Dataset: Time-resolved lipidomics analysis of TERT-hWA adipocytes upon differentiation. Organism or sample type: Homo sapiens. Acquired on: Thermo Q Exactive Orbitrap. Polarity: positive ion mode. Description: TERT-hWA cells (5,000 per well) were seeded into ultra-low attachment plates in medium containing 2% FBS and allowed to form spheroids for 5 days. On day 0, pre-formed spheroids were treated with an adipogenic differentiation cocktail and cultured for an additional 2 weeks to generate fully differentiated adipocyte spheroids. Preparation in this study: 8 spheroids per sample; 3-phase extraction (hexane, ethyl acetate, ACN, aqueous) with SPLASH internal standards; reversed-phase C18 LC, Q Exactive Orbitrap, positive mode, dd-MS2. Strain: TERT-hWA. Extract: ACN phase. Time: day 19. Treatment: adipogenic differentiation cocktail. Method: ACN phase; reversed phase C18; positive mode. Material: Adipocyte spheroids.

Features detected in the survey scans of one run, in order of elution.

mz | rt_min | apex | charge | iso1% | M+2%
271.033 | 25.91 | 4.8e4 | - | - | -
267.269 | 25.95 | 5.3e4 | - | - | -
334.295 | 25.99 | 4.9e4 | - | - | -
257.211 | 25.99 | 4.9e4 | - | - | -
369.298 | 25.99 | 4.6e4 | - | - | -
355.282 | 26.04 | 6.5e4 | - | - | -
555.177 | 26.04 | 4.8e4 | - | - | -
680.867 | 26.08 | 6.0e4 | - | - | -
258.207 | 26.08 | 5.4e4 | - | - | -
378.322 | 26.08 | 5.1e4 | - | - | -
688.522 | 26.08 | 4.8e4 | - | - | -
307.304 | 26.08 | 4.4e4 | - | - | -
341.267 | 26.13 | 4.9e4 | - | - | -
803.545 | 26.13 | 4.2e4 | - | - | -
588.553 | 26.17 | 5.2e4 | - | - | -
253.121 | 26.17 | 5.0e4 | - | - | -
293.196 | 26.22 | 9.5e4 | - | - | -
498.401 | 26.22 | 5.1e4 | - | - | -
261.131 | 26.26 | 6.2e4 | - | - | -
429.319 | 26.26 | 5.9e4 | - | - | -
297.279 | 26.26 | 5.7e4 | - | - | -
326.254 | 26.26 | 5.7e4 | - | - | -
478.928 | 26.30 | 5.3e4 | - | - | -
273.139 | 26.30 | 5.0e4 | - | - | -
284.267 | 26.35 | 9.8e4 | - | - | -
556.944 | 26.39 | 6.3e4 | - | - | -
316.212 | 26.44 | 5.0e4 | - | - | -
538.801 | 26.44 | 4.6e4 | - | - | -
297.206 | 26.44 | 4.6e4 | - | - | -
344.207 | 26.44 | 4.3e4 | - | - | -
353.230 | 26.53 | 5.1e4 | - | - | -
265.105 | 26.57 | 6.7e4 | - | - | -
334.295 | 26.57 | 5.0e4 | - | - | -
563.823 | 26.57 | 5.0e4 | - | - | -
422.327 | 26.61 | 1.4e5 | - | - | -
285.206 | 26.61 | 5.3e4 | - | - | -
291.157 | 26.66 | 5.2e4 | - | - | -
626.213 | 26.70 | 7.5e4 | - | - | -
381.341 | 26.70 | 6.5e4 | - | - | -
307.152 | 26.70 | 5.2e4 | - | - | -
